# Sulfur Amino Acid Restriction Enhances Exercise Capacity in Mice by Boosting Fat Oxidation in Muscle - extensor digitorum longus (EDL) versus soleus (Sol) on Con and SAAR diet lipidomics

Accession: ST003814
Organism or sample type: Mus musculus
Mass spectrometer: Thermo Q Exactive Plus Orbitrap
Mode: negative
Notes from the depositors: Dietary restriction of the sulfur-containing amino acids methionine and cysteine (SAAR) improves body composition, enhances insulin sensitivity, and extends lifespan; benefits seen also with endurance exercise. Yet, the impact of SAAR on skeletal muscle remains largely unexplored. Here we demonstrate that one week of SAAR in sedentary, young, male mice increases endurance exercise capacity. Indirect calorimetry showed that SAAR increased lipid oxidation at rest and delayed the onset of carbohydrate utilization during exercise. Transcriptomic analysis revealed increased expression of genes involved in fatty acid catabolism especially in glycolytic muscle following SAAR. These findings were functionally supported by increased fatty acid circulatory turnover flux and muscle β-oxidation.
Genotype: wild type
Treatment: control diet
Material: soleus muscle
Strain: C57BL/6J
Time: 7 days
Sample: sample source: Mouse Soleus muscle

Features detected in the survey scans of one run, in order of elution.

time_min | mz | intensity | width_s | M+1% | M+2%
10.08 | 761.928 | 2.9e5 | 11 | 43 | -
10.08 | 789.636 | 2.8e5 | 14 | 51 | -
10.08 | 997.764 | 2.1e5 | 11 | - | -
10.08 | 404.296 | 2.0e5 | 14 | - | -
10.08 | 734.944 | 1.9e5 | 11 | 51 | -
10.08 | 999.870 | 1.9e5 | 7 | - | -
10.08 | 912.560 | 1.8e5 | 31 | 59 | -
10.08 | 507.441 | 1.5e5 | 15 | - | -
10.08 | 763.291 | 1.5e5 | 11 | - | -
10.08 | 369.205 | 1.3e5 | 18 | - | -
10.08 | 337.194 | 1.3e5 | 10 | - | -
10.08 | 817.631 | 1.3e5 | 8 | - | -
10.08 | 793.585 | 1.2e5 | 11 | 62 | 83
10.08 | 253.088 | 1.1e5 | 14 | - | -
10.08 | 925.796 | 1.1e5 | 7 | - | -
10.08 | 365.306 | 1.0e5 | 46 | - | -
10.10 | 301.380 | 7.1e5 | 11 | 21 | -
10.10 | 397.205 | 6.2e5 | 12 | 24 | -
10.10 | 439.252 | 3.8e5 | 21 | 28 | -
10.10 | 425.400 | 3.8e5 | 11 | 29 | -
10.10 | 465.223 | 3.5e5 | 17 | 40 | -
10.10 | 555.442 | 2.5e5 | 11 | 44 | -
10.10 | 760.277 | 2.4e5 | 11 | 44 | -
10.10 | 481.298 | 2.1e5 | 17 | - | -
10.10 | 462.059 | 2.0e5 | 24 | - | -
10.10 | 817.540 | 1.8e5 | 14 | 65 | -
10.10 | 829.630 | 1.7e5 | 15 | 77 | -
10.10 | 567.463 | 1.7e5 | 18 | - | -
10.10 | 736.204 | 1.4e5 | 7 | - | -
10.10 | 923.632 | 1.2e5 | 7 | - | -
10.10 | 773.604 | 1.2e5 | 8 | - | -
10.10 | 577.424 | 1.0e5 | 10 | - | -
10.10 | 877.484 | 1.0e5 | 7 | - | -
10.12 | 860.448 | 3.3e5 | 15 | 52 | 97
10.12 | 763.255 | 2.0e5 | 11 | - | -
10.12 | 497.421 | 1.9e5 | 18 | - | -
10.12 | 791.613 | 1.8e5 | 12 | - | -
10.12 | 537.452 | 1.7e5 | 18 | 45 | -
10.12 | 807.610 | 1.5e5 | 15 | - | -
10.12 | 475.181 | 1.5e5 | 14 | - | -
10.12 | 823.622 | 1.2e5 | 11 | - | -
10.12 | 379.229 | 1.2e5 | 21 | - | -
10.12 | 473.364 | 1.1e5 | 8 | - | -
10.12 | 805.612 | 1.0e5 | 8 | - | -
10.12 | 831.643 | 1.0e5 | 11 | - | -
10.15 | 779.588 | 3.8e5 | 15 | 64 | 48
10.15 | 941.829 | 3.4e5 | 10 | 94 | 28
10.15 | 301.055 | 3.2e5 | 7 | - | -
10.15 | 367.321 | 2.5e5 | 11 | - | -
10.15 | 495.442 | 2.4e5 | 14 | 33 | -
10.15 | 831.491 | 2.1e5 | 8 | 43 | -
10.15 | 525.452 | 1.8e5 | 11 | - | -
10.15 | 834.603 | 1.3e5 | 13 | - | -
10.15 | 543.442 | 1.2e5 | 7 | - | -
10.15 | 998.766 | 1.1e5 | 12 | - | -
10.15 | 451.379 | 1.1e5 | 27 | - | -
10.15 | 863.596 | 1.0e5 | 15 | - | -
10.17 | 610.409 | 6.9e5 | 10 | 42 | 10
10.17 | 335.220 | 3.0e5 | 15 | 26 | -
10.17 | 291.233 | 2.4e5 | 20 | - | -
10.17 | 282.244 | 1.8e5 | 8 | - | -
10.17 | 760.313 | 1.6e5 | 11 | 47 | -
10.17 | 547.226 | 1.5e5 | 15 | - | -
10.17 | 319.228 | 1.5e5 | 10 | - | -
10.17 | 794.497 | 1.3e5 | 46 | - | -
10.17 | 405.300 | 1.2e5 | 20 | - | -
10.17 | 577.484 | 1.0e5 | 34 | - | -
10.19 | 499.364 | 5.3e5 | 11 | 33 | -
10.19 | 641.427 | 1.9e5 | 10 | 40 | -
10.19 | 425.218 | 1.6e5 | 13 | - | -
10.19 | 255.224 | 1.5e5 | 14 | - | -
10.19 | 389.306 | 1.4e5 | 56 | - | -
10.22 | 281.249 | 7.7e5 | 14 | 18 | -
10.22 | 242.176 | 6.0e5 | 10 | 22 | -
10.22 | 896.566 | 2.2e5 | 41 | 50 | 26
10.22 | 416.022 | 1.0e5 | 55 | - | -
10.22 | 890.575 | 1.0e5 | 8 | - | -
10.24 | 421.369 | 4.3e5 | 20 | 36 | -
10.24 | 234.976 | 1.5e5 | 70 | - | -
10.24 | 327.290 | 1.2e5 | 11 | - | -
10.24 | 478.253 | 1.0e5 | 45 | - | -
10.26 | 854.519 | 5.5e5 | 37 | 50 | -
10.29 | 311.259 | 1.4e5 | 11 | - | -
10.31 | 459.361 | 3.5e5 | 11 | 31 | 26
10.31 | 486.380 | 1.3e5 | 10 | - | -
10.31 | 293.249 | 1.3e5 | 27 | - | -
10.31 | 584.226 | 1.2e5 | 10 | - | -
10.31 | 586.223 | 1.1e5 | 8 | - | -
10.31 | 846.551 | 1.0e5 | 27 | 69 | -
10.33 | 323.221 | 5.6e5 | 10 | 18 | -
10.33 | 505.388 | 1.7e5 | 11 | 32 | -
10.33 | 713.584 | 1.0e5 | 13 | 66 | -
10.33 | 749.562 | 9.9e4 | 8 | 44 | -
10.36 | 327.254 | 4.1e5 | 14 | - | -
10.36 | 956.587 | 4.0e5 | 28 | 56 | 23
10.36 | 386.328 | 3.7e5 | 8 | - | -
10.36 | 335.179 | 1.1e5 | 13 | - | -
10.36 | 894.550 | 1.1e5 | 23 | - | -
10.38 | 757.611 | 3.7e5 | 11 | 49 | -
10.38 | 760.588 | 3.0e5 | 8 | 51 | -
